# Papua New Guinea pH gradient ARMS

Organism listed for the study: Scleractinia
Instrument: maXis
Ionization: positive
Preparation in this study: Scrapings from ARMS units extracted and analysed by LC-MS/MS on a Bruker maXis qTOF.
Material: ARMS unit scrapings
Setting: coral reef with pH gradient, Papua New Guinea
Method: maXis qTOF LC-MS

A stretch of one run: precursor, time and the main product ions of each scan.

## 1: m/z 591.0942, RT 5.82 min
(327.007, 100)
(329.004, 34)
(116.052, 33)
(328.008, 21)
(297.971, 8)
(309.168, 6)
(330.006, 5)
(330.941, 5)
(497.395, 5)
(589.064, 4)

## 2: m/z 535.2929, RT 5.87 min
(535.288, 100)
(448.218, 16)
(107.962, 13)
(223.075, 12)
(175.946, 12)
(373.244, 11)
(341.086, 10)
(333.106, 10)
(370.933, 10)
(455.125, 10)

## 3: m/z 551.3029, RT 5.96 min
(551.299, 100)
(502.598, 11)
(263.134, 11)
(398.930, 11)
(496.712, 10)
(301.076, 10)
(178.091, 9)
(284.167, 9)
(348.129, 9)
(218.104, 8)

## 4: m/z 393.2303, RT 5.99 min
(115.039, 100)
(151.076, 22)
(147.044, 18)
(251.068, 16)
(298.302, 16)
(279.084, 15)
(163.043, 15)
(181.040, 14)
(284.916, 14)
(177.016, 14)

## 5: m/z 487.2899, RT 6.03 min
(487.290, 100)
(173.086, 24)
(205.118, 18)
(327.986, 18)
(361.118, 17)
(200.870, 17)
(337.242, 17)
(246.073, 16)
(427.166, 15)
(359.184, 15)

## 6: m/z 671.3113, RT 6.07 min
(671.303, 100)
(601.222, 17)
(669.301, 13)
(602.227, 10)
(623.291, 7)
(201.101, 7)
(351.235, 6)
(421.304, 6)
(500.773, 6)
(262.920, 6)

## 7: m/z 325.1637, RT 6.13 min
(263.128, 100)
(217.121, 46)
(205.119, 34)
(254.126, 34)
(242.124, 32)
(98.976, 30)
(233.118, 25)
(137.056, 23)
(197.089, 23)
(188.075, 23)

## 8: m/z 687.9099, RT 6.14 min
(575.369, 100)
(576.372, 34)
(478.313, 14)
(523.291, 9)
(278.149, 7)
(577.366, 6)
(575.470, 5)
(161.021, 5)
(374.249, 5)
(333.189, 5)

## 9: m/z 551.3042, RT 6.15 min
(491.274, 100)
(551.298, 57)
(389.202, 21)
(265.152, 18)
(418.906, 15)
(288.126, 13)
(366.119, 13)
(284.130, 12)
(289.127, 12)
(509.284, 12)

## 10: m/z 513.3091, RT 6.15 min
(231.098, 100)
(189.088, 87)
(220.098, 64)
(244.287, 62)
(239.037, 55)
(249.185, 54)
(217.123, 52)
(203.105, 49)
(242.939, 49)
(105.035, 47)

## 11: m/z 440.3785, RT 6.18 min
(440.373, 100)
(173.076, 94)
(422.360, 51)
(356.275, 37)
(404.356, 33)
(121.102, 20)
(366.329, 16)
(349.327, 15)
(330.310, 14)
(405.354, 14)

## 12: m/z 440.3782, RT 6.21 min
(422.362, 100)
(404.348, 64)
(440.374, 58)
(173.076, 55)
(170.116, 47)
(356.276, 46)
(423.366, 35)
(124.109, 29)
(348.331, 22)
(405.358, 21)

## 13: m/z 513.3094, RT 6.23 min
(451.200, 100)
(184.035, 77)
(152.952, 76)
(370.293, 72)
(113.056, 66)
(90.975, 64)
(201.099, 64)
(242.279, 64)
(265.029, 63)
(375.173, 62)

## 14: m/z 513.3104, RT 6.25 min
(513.305, 100)
(511.327, 22)
(446.343, 17)
(369.222, 16)
(231.137, 16)
(511.231, 16)
(445.305, 15)
(242.285, 15)
(342.875, 14)
(309.924, 14)

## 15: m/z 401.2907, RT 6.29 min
(401.286, 100)
(184.087, 21)
(177.096, 19)
(385.272, 17)
(117.054, 17)
(161.142, 16)
(229.193, 16)
(366.170, 16)
(265.120, 15)
(367.186, 15)

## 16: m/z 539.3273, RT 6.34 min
(539.321, 100)
(107.972, 16)
(185.136, 14)
(197.133, 14)
(173.074, 13)
(105.078, 13)
(316.164, 13)
(197.108, 13)
(466.276, 13)
(537.322, 13)

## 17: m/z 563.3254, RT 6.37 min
(563.320, 100)
(494.234, 22)
(362.246, 16)
(158.974, 16)
(458.109, 15)
(404.879, 14)
(129.069, 14)
(107.962, 14)
(529.734, 14)
(259.162, 13)

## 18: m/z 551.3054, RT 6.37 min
(551.302, 100)
(491.275, 52)
(492.282, 18)
(220.926, 9)
(388.870, 9)
(194.934, 8)
(212.042, 8)
(199.078, 8)
(187.144, 8)
(269.202, 8)

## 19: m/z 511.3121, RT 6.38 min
(231.101, 100)
(245.115, 59)
(177.092, 36)
(159.114, 34)
(232.105, 34)
(219.176, 32)
(433.271, 31)
(145.100, 30)
(219.096, 30)
(175.143, 29)

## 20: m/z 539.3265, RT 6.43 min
(539.323, 100)
(537.345, 17)
(200.951, 14)
(203.173, 14)
(92.045, 12)
(283.132, 11)
(173.078, 11)
(167.069, 10)
(259.232, 10)
(187.113, 10)

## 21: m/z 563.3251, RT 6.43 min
(563.320, 100)
(384.159, 20)
(329.238, 16)
(288.920, 15)
(130.050, 10)
(223.109, 10)
(347.245, 10)
(364.199, 10)
(473.204, 10)
(520.358, 9)

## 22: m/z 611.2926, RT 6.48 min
(611.291, 100)
(567.294, 26)
(226.951, 22)
(185.013, 20)
(582.245, 19)
(538.271, 18)
(295.155, 16)
(493.439, 16)
(551.972, 15)
(159.024, 15)

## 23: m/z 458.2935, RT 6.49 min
(458.289, 100)
(311.219, 49)
(188.068, 23)
(312.224, 15)
(230.076, 13)
(293.216, 7)
(251.199, 7)
(422.276, 6)
(231.080, 5)
(440.293, 5)

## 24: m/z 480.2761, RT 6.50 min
(210.049, 100)
(252.058, 35)
(462.257, 17)
(412.342, 13)
(211.054, 13)
(357.711, 12)
(228.062, 12)
(111.120, 12)
(340.217, 12)
(461.289, 11)

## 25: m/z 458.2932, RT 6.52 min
(458.288, 100)
(311.219, 42)
(188.064, 27)
(312.222, 15)
(398.274, 8)
(230.078, 8)
(440.278, 7)
(251.195, 7)
(325.127, 7)
(253.075, 6)

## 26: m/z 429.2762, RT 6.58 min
(429.273, 100)
(290.173, 67)
(291.175, 14)
(143.087, 11)
(111.043, 10)
(272.124, 10)
(397.245, 9)
(398.252, 8)
(263.098, 7)
(309.284, 7)

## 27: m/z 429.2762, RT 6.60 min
(429.272, 100)
(290.172, 23)
(367.215, 19)
(365.209, 17)
(427.305, 14)
(185.133, 12)
(226.946, 11)
(111.045, 11)
(173.012, 10)
(158.962, 10)

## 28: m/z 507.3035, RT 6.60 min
(507.303, 100)
(373.200, 26)
(102.070, 14)
(505.316, 13)
(375.199, 12)
(273.067, 12)
(475.270, 12)
(166.085, 11)
(239.237, 11)
(354.304, 11)

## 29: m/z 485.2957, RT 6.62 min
(166.090, 100)
(365.179, 87)
(427.246, 69)
(482.284, 69)
(424.199, 67)
(158.963, 66)
(483.283, 62)
(359.200, 61)
(415.204, 61)
(179.105, 58)

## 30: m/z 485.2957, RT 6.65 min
(483.318, 100)
(350.885, 79)
(441.250, 71)
(276.165, 68)
(307.276, 66)
(426.260, 61)
(226.953, 57)
(332.905, 57)
(161.129, 55)
(268.943, 55)

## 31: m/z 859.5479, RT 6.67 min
(859.541, 100)
(424.235, 6)
(588.178, 6)
(304.918, 6)
(554.225, 6)
(718.463, 6)
(266.964, 5)
(501.118, 5)
(396.177, 5)
(373.903, 5)

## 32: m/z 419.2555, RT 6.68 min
(419.250, 100)
(417.302, 18)
(391.177, 12)
(117.069, 12)
(177.131, 10)
(103.054, 10)
(133.086, 10)
(408.230, 9)
(291.070, 9)
(373.188, 9)

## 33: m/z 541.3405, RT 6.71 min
(541.335, 100)
(278.155, 8)
(379.270, 6)
(264.129, 6)
(507.306, 6)
(538.611, 6)
(133.084, 6)
(279.156, 6)
(317.113, 6)
(131.087, 6)

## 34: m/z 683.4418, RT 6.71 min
(683.435, 100)
(672.523, 4)
(326.147, 4)
(207.993, 4)
(528.863, 4)
(357.127, 4)
(445.263, 4)
(184.071, 4)
(460.877, 4)
(110.104, 4)

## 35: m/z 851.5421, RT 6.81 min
(718.455, 100)
(719.461, 57)
(815.510, 39)
(816.506, 25)
(720.416, 17)
(379.224, 15)
(817.508, 14)
(722.469, 12)
(456.300, 12)
(288.914, 10)

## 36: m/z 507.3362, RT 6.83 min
(507.329, 100)
(402.798, 11)
(367.320, 9)
(448.317, 8)
(421.206, 7)
(422.228, 7)
(260.075, 7)
(105.096, 7)
(133.090, 6)
(371.163, 6)

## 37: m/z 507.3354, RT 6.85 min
(507.330, 100)
(201.071, 8)
(149.100, 6)
(144.088, 6)
(469.331, 6)
(452.254, 6)
(360.925, 6)
(349.061, 5)
(465.293, 5)
(500.859, 5)

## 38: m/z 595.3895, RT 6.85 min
(595.388, 100)
(533.291, 17)
(262.940, 14)
(297.111, 14)
(315.143, 12)
(530.343, 12)
(283.916, 12)
(140.049, 12)
(288.914, 12)
(107.969, 11)

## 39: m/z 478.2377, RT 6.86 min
(478.236, 100)
(250.178, 18)
(200.067, 16)
(412.238, 16)
(442.251, 15)
(162.943, 15)
(410.233, 13)
(411.235, 12)
(317.117, 12)
(319.137, 12)

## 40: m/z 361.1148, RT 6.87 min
(111.004, 100)
(126.027, 16)
(143.086, 14)
(109.100, 14)
(186.144, 13)
(223.200, 12)
(159.072, 12)
(168.931, 11)
(273.233, 11)
(246.085, 11)

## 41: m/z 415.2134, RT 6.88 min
(333.204, 100)
(223.095, 29)
(334.207, 21)
(115.038, 17)
(383.182, 13)
(261.191, 12)
(131.082, 8)
(335.222, 8)
(123.080, 7)
(243.103, 7)

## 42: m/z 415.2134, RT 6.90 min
(333.204, 100)
(334.208, 39)
(223.091, 38)
(261.185, 33)
(115.038, 28)
(383.182, 17)
(151.076, 12)
(149.093, 12)
(373.209, 9)
(341.163, 9)

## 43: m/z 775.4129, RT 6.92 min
(415.209, 100)
(383.182, 31)
(355.187, 20)
(416.213, 17)
(384.187, 7)
(356.191, 7)
(417.215, 5)

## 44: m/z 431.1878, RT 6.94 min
(429.317, 100)
(311.295, 37)
(333.198, 13)
(413.149, 12)
(83.869, 11)
(158.963, 11)
(168.051, 10)
(107.966, 10)
(208.952, 10)
(397.944, 9)

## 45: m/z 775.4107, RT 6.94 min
(415.209, 100)
(355.187, 32)
(416.209, 29)
(383.181, 23)
(384.184, 8)
(333.204, 5)
(356.189, 4)
(219.172, 4)
(629.818, 4)
(398.897, 4)

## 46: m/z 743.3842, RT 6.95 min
(383.183, 100)
(741.479, 44)
(384.191, 32)
(415.216, 14)
(316.196, 12)
(473.126, 12)
(532.848, 11)
(458.104, 11)
(217.097, 10)
(381.813, 10)

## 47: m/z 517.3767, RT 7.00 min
(517.373, 100)
(381.254, 14)
(278.154, 11)
(183.119, 8)
(251.028, 8)
(497.400, 7)
(481.030, 7)
(260.021, 7)
(312.921, 7)
(355.122, 6)

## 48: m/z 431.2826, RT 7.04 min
(429.319, 100)
(295.158, 13)
(431.283, 11)
(226.952, 11)
(158.965, 9)
(371.131, 8)
(135.080, 6)
(429.457, 6)
(251.097, 6)
(369.233, 5)

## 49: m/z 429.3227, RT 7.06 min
(429.318, 100)
(145.100, 20)
(295.159, 18)
(107.087, 17)
(261.132, 15)
(149.136, 14)
(184.078, 14)
(221.059, 14)
(327.139, 14)
(226.953, 13)

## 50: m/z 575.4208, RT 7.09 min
(575.413, 100)
(573.205, 25)
(298.257, 24)
(101.093, 19)
(149.059, 19)
(493.306, 19)
(250.110, 19)
(537.806, 18)
(353.181, 17)
(406.830, 17)

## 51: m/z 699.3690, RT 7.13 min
(699.360, 100)
(697.430, 23)
(226.949, 16)
(485.859, 9)
(561.258, 9)
(288.915, 9)
(324.169, 8)
(480.831, 8)
(638.291, 8)
(640.118, 8)

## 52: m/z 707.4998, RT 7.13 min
(707.490, 100)
(177.170, 13)
(211.026, 12)
(179.069, 11)
(262.917, 10)
(143.079, 10)
(405.310, 10)
(173.080, 9)
(270.067, 9)
(365.327, 9)

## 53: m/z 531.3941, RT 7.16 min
(495.165, 100)
(402.264, 89)
(203.920, 88)
(263.130, 83)
(212.942, 82)
(409.256, 82)
(237.045, 79)
(404.166, 73)
(324.873, 71)
(236.148, 70)

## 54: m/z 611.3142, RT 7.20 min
(611.308, 100)
(200.949, 10)
(364.279, 8)
(318.831, 8)
(318.247, 8)
(196.123, 7)
(349.187, 7)
(158.964, 7)
(340.884, 7)
(571.247, 7)

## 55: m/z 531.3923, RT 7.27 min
(531.388, 100)
(487.309, 6)
(138.052, 6)
(129.984, 5)
(200.952, 5)
(463.111, 4)
(234.000, 4)
(334.208, 4)
(413.287, 4)
(278.167, 4)

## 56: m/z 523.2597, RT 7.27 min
(523.258, 100)
(247.139, 23)
(262.959, 23)
(371.302, 23)
(326.892, 21)
(395.202, 21)
(443.451, 20)
(121.100, 19)
(166.168, 18)
(476.870, 18)

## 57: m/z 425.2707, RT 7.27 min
(172.113, 100)
(116.052, 70)
(237.140, 19)
(230.971, 18)
(175.152, 18)
(228.971, 15)
(266.164, 15)
(121.101, 15)
(140.145, 15)
(240.965, 14)

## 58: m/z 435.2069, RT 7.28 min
(435.204, 100)
(343.001, 10)
(159.077, 9)
(327.180, 9)
(415.207, 8)
(218.057, 8)
(224.929, 8)
(184.071, 7)
(203.048, 7)
(433.313, 7)

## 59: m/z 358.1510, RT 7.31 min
(156.045, 100)
(246.019, 63)
(157.048, 31)
(149.013, 24)
(131.090, 24)
(116.057, 22)
(209.120, 22)
(101.098, 22)
(188.004, 21)
(137.093, 20)

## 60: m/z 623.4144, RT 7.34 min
(623.410, 100)
(605.396, 15)
(605.246, 13)
(606.404, 13)
(311.215, 11)
(312.168, 11)
(397.223, 8)
(239.007, 7)
(97.063, 7)
(546.234, 7)

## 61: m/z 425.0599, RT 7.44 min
(209.111, 100)
(126.027, 96)
(359.219, 64)
(224.136, 43)
(210.114, 26)
(225.138, 23)
(276.887, 22)
(315.139, 22)
(113.021, 22)
(136.120, 21)

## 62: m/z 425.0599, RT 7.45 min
(126.028, 100)
(111.005, 27)
(224.139, 19)
(209.115, 14)
(220.941, 13)
(390.161, 13)
(189.969, 12)
(147.080, 12)
(158.959, 11)
(227.118, 11)

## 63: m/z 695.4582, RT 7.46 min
(359.217, 100)
(360.221, 24)
(606.840, 19)
(424.922, 18)
(591.340, 16)
(693.416, 16)
(483.375, 15)
(446.834, 14)
(511.284, 13)
(288.918, 13)

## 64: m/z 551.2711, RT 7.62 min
(551.266, 100)
(533.255, 16)
(534.254, 6)
(495.289, 5)
(549.328, 5)
(478.230, 5)
(523.268, 5)
(123.085, 4)
(345.223, 4)
(549.249, 4)

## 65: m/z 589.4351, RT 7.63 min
(587.209, 100)
(226.954, 75)
(365.324, 56)
(212.947, 52)
(169.102, 51)
(262.917, 50)
(414.866, 50)
(587.322, 48)
(191.111, 48)
(289.191, 48)

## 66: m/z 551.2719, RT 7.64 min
(549.244, 100)
(533.258, 76)
(523.297, 52)
(535.276, 38)
(534.261, 31)
(223.130, 27)
(325.134, 27)
(201.085, 27)
(457.270, 27)
(121.064, 26)

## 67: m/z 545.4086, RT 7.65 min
(545.402, 100)
(274.916, 9)
(135.114, 9)
(481.345, 8)
(264.918, 8)
(142.937, 8)
(439.336, 7)
(193.199, 7)
(392.878, 7)
(393.186, 7)

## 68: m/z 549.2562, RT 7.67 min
(549.251, 100)
(521.255, 25)
(522.253, 12)
(547.496, 12)
(487.292, 10)
(362.412, 8)
(461.206, 8)
(484.274, 7)
(547.401, 7)
(254.073, 6)

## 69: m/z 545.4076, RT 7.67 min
(545.402, 100)
(521.259, 17)
(251.025, 15)
(226.948, 14)
(493.254, 13)
(128.950, 11)
(158.032, 11)
(317.199, 11)
(445.247, 11)
(135.005, 11)

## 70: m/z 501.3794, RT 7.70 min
(501.376, 100)
(499.373, 17)
(203.173, 12)
(263.153, 11)
(200.953, 11)
(123.121, 10)
(261.158, 10)
(192.111, 9)
(349.121, 9)
(297.924, 8)

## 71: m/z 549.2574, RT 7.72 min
(311.187, 100)
(312.198, 41)
(293.182, 40)
(521.246, 34)
(299.198, 33)
(294.181, 31)
(413.222, 31)
(303.245, 28)
(223.085, 28)
(532.238, 27)

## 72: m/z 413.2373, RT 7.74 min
(242.091, 100)
(301.106, 49)
(188.984, 46)
(129.972, 21)
(243.098, 16)
(302.107, 14)
(303.095, 14)
(313.210, 12)
(138.066, 11)
(157.103, 11)

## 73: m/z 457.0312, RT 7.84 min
(303.935, 100)
(301.940, 71)
(126.028, 45)
(416.069, 28)
(414.068, 27)
(116.049, 24)
(304.943, 22)
(177.139, 20)
(389.322, 20)
(224.139, 20)

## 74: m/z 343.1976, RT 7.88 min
(343.196, 100)
(166.031, 22)
(133.100, 18)
(105.001, 18)
(121.132, 15)
(223.099, 14)
(190.053, 13)
(183.072, 13)
(312.800, 13)
(211.093, 12)

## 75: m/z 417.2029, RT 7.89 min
(349.209, 100)
(150.123, 24)
(350.216, 22)
(228.148, 16)
(152.116, 15)
(311.225, 13)
(215.022, 13)
(415.291, 13)
(123.118, 12)
(131.082, 12)

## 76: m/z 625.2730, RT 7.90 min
(625.269, 100)
(538.256, 26)
(565.251, 25)
(581.281, 16)
(622.381, 15)
(566.247, 14)
(607.263, 13)
(343.191, 12)
(475.202, 10)
(565.357, 10)

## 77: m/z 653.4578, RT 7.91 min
(349.212, 100)
(350.212, 27)
(351.217, 15)
(325.202, 14)
(277.132, 11)
(564.347, 11)
(248.146, 11)
(342.201, 10)
(109.098, 10)
(327.226, 10)

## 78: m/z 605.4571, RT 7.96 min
(325.209, 100)
(326.213, 32)
(327.216, 13)
(337.204, 8)
(501.212, 6)
(603.224, 5)
(527.204, 4)
(528.222, 4)
(385.982, 4)
(291.219, 3)

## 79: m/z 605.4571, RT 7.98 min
(325.211, 100)
(200.950, 83)
(603.414, 52)
(341.190, 50)
(603.239, 50)
(348.864, 43)
(133.102, 42)
(590.399, 42)
(511.070, 41)
(262.922, 40)

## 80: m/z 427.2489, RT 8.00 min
(425.287, 100)
(172.014, 11)
(148.118, 11)
(127.103, 10)
(299.180, 10)
(393.226, 9)
(135.119, 9)
(156.996, 9)
(389.291, 9)
(158.960, 8)

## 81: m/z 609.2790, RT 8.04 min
(609.274, 100)
(591.261, 41)
(531.238, 23)
(532.239, 20)
(200.952, 18)
(515.233, 15)
(592.265, 15)
(577.235, 11)
(577.264, 9)
(360.883, 7)

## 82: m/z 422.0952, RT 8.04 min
(187.007, 100)
(237.109, 17)
(154.028, 15)
(123.063, 14)
(217.106, 14)
(188.008, 13)
(311.190, 13)
(124.072, 13)
(152.871, 12)
(226.963, 12)

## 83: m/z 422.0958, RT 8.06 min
(187.007, 100)
(154.027, 28)
(188.012, 26)
(124.074, 17)
(219.998, 16)
(110.102, 15)
(101.059, 12)
(285.103, 12)
(203.107, 12)
(240.884, 12)

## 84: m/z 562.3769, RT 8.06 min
(430.266, 100)
(276.155, 55)
(226.953, 52)
(366.237, 52)
(560.136, 51)
(199.089, 42)
(288.920, 42)
(519.249, 41)
(447.887, 40)
(207.132, 38)

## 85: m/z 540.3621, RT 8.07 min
(200.949, 100)
(158.961, 28)
(363.196, 28)
(109.064, 27)
(469.336, 25)
(124.087, 25)
(222.208, 23)
(359.217, 23)
(463.264, 23)
(246.951, 22)

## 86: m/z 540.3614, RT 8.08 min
(540.356, 100)
(200.949, 16)
(336.925, 8)
(414.109, 7)
(397.325, 7)
(510.341, 7)
(537.288, 7)
(311.296, 7)
(441.919, 7)
(423.354, 6)

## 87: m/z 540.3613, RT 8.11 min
(540.355, 100)
(200.950, 35)
(336.925, 17)
(538.382, 14)
(226.951, 14)
(337.236, 14)
(474.995, 14)
(287.141, 14)
(376.169, 14)
(538.334, 13)

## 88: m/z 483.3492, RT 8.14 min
(483.345, 100)
(349.205, 6)
(412.286, 6)
(350.216, 5)
(401.349, 5)
(419.457, 5)
(481.210, 5)
(262.189, 5)
(233.228, 4)
(243.198, 4)

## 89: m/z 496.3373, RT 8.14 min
(496.331, 100)
(226.950, 8)
(291.139, 5)
(471.065, 4)
(180.958, 4)
(158.960, 3)
(354.193, 3)
(453.335, 3)
(188.100, 3)
(225.093, 3)

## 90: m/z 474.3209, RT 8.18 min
(474.314, 100)
(200.950, 5)
(166.088, 4)
(310.906, 4)
(463.988, 3)
(471.329, 3)
(385.165, 3)
(141.075, 3)
(330.904, 3)
(353.226, 3)

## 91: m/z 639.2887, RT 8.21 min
(639.286, 100)
(637.424, 59)
(561.227, 54)
(552.270, 51)
(579.251, 32)
(553.280, 30)
(535.345, 23)
(480.239, 21)
(226.953, 21)
(451.221, 20)

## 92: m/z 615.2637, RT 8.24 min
(539.244, 100)
(613.468, 47)
(266.209, 23)
(314.178, 22)
(282.084, 21)
(262.926, 20)
(303.133, 19)
(183.113, 18)
(245.184, 18)
(351.231, 18)

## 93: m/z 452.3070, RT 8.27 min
(252.056, 100)
(215.137, 92)
(425.276, 92)
(301.217, 79)
(123.081, 77)
(313.251, 77)
(384.283, 77)
(387.216, 77)
(450.799, 76)
(236.028, 74)

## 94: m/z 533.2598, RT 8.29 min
(533.255, 100)
(515.243, 63)
(516.244, 18)
(297.162, 9)
(313.197, 8)
(518.219, 8)
(115.043, 8)
(262.924, 8)
(403.166, 8)
(487.331, 8)

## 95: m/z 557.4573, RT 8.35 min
(301.207, 100)
(200.951, 23)
(393.207, 22)
(269.974, 20)
(523.396, 18)
(226.945, 18)
(441.230, 18)
(461.225, 18)
(161.092, 17)
(145.101, 17)

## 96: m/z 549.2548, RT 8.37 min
(549.248, 100)
(477.269, 25)
(503.258, 24)
(521.254, 24)
(522.257, 23)
(546.279, 21)
(523.259, 20)
(547.357, 20)
(183.068, 16)
(412.224, 16)

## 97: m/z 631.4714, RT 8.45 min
(327.226, 100)
(328.229, 29)
(629.433, 11)
(226.952, 9)
(342.257, 6)
(525.250, 6)
(259.130, 6)
(265.254, 6)
(417.275, 5)
(495.352, 5)

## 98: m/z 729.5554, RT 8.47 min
(729.549, 100)
(661.490, 29)
(525.180, 19)
(211.070, 14)
(459.854, 13)
(527.301, 12)
(200.950, 11)
(401.072, 11)
(426.238, 11)
(499.178, 10)

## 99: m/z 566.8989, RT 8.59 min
(565.278, 100)
(226.952, 79)
(362.924, 60)
(413.297, 26)
(430.913, 26)
(295.204, 22)
(159.080, 21)
(294.938, 21)
(161.095, 21)
(93.068, 20)

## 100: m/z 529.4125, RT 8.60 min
(529.406, 100)
(288.177, 6)
(265.110, 5)
(380.245, 5)
(375.957, 5)
(219.214, 5)
(420.170, 5)
(283.008, 4)
(326.115, 4)
(289.083, 4)

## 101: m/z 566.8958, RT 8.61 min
(226.951, 100)
(565.284, 58)
(362.937, 41)
(378.969, 25)
(430.919, 24)
(250.221, 24)
(362.931, 23)
(153.120, 19)
(565.360, 19)
(564.608, 19)

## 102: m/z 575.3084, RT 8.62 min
(375.160, 100)
(387.161, 43)
(373.145, 37)
(341.168, 35)
(374.147, 29)
(376.161, 29)
(369.146, 28)
(573.431, 27)
(259.113, 24)
(301.124, 22)

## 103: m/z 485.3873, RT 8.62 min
(485.382, 100)
(425.240, 8)
(443.263, 5)
(267.110, 4)
(325.673, 4)
(353.287, 4)
(180.102, 3)
(305.067, 3)
(466.522, 3)
(471.868, 3)

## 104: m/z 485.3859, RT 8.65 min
(485.380, 100)
(421.236, 20)
(129.991, 12)
(200.950, 11)
(335.192, 10)
(385.225, 10)
(462.251, 10)
(351.244, 9)
(323.225, 9)
(357.109, 9)

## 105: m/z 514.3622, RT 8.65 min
(310.237, 100)
(402.218, 74)
(403.247, 66)
(158.963, 52)
(311.236, 43)
(109.101, 40)
(169.129, 37)
(135.117, 35)
(381.296, 33)
(154.117, 32)

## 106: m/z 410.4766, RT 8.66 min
(410.471, 100)
(270.324, 12)
(159.113, 12)
(312.165, 11)
(249.108, 10)
(94.077, 10)
(293.162, 10)
(255.176, 10)
(251.217, 9)
(111.086, 9)

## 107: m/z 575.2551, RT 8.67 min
(463.124, 100)
(464.127, 23)
(373.144, 16)
(402.223, 16)
(315.227, 15)
(375.165, 14)
(465.132, 14)
(401.123, 13)
(466.160, 11)
(341.172, 11)

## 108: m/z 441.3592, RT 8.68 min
(441.355, 100)
(173.080, 9)
(158.963, 9)
(135.118, 8)
(305.171, 8)
(334.127, 7)
(421.239, 7)
(381.257, 7)
(139.068, 7)
(336.230, 7)

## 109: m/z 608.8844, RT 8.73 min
(200.951, 100)
(605.392, 21)
(336.927, 20)
(265.967, 18)
(404.912, 17)
(219.063, 16)
(293.153, 16)
(253.193, 15)
(224.130, 15)
(378.923, 15)

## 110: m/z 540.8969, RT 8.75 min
(200.953, 100)
(226.949, 19)
(356.245, 18)
(188.100, 15)
(183.106, 14)
(483.281, 14)
(217.975, 13)
(539.250, 12)
(539.383, 11)
(225.093, 11)

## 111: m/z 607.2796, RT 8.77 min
(373.144, 100)
(200.949, 78)
(374.151, 36)
(607.271, 34)
(341.169, 19)
(406.120, 18)
(375.141, 17)
(408.117, 16)
(495.155, 15)
(605.417, 14)

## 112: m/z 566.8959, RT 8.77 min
(226.950, 100)
(158.963, 17)
(109.096, 10)
(481.235, 10)
(216.916, 10)
(284.127, 10)
(159.967, 9)
(119.082, 9)
(269.199, 9)
(361.179, 8)

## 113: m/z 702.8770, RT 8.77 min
(226.950, 100)
(362.928, 49)
(699.382, 33)
(227.958, 31)
(294.936, 27)
(158.961, 25)
(107.967, 20)
(291.199, 17)
(415.220, 16)
(242.921, 16)

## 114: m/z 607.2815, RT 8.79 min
(373.144, 100)
(200.951, 61)
(607.276, 32)
(576.905, 27)
(576.385, 26)
(374.151, 21)
(406.126, 21)
(341.171, 17)
(336.926, 16)
(605.394, 14)

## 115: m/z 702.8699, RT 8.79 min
(226.950, 100)
(362.934, 31)
(158.965, 28)
(701.349, 22)
(430.919, 16)
(129.985, 16)
(294.939, 16)
(296.998, 15)
(278.905, 14)
(225.007, 13)

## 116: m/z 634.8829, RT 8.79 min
(226.950, 100)
(158.962, 23)
(341.235, 12)
(599.873, 12)
(437.143, 12)
(453.162, 12)
(598.403, 11)
(264.279, 11)
(294.944, 10)
(292.880, 10)

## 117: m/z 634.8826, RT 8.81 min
(226.951, 100)
(158.963, 36)
(362.928, 26)
(341.241, 16)
(359.170, 16)
(395.223, 15)
(397.237, 15)
(264.268, 14)
(279.298, 14)
(365.257, 14)

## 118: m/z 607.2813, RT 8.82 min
(373.144, 100)
(200.951, 59)
(341.173, 27)
(607.274, 27)
(374.148, 20)
(209.109, 15)
(158.960, 14)
(336.929, 13)
(224.141, 10)
(404.920, 10)
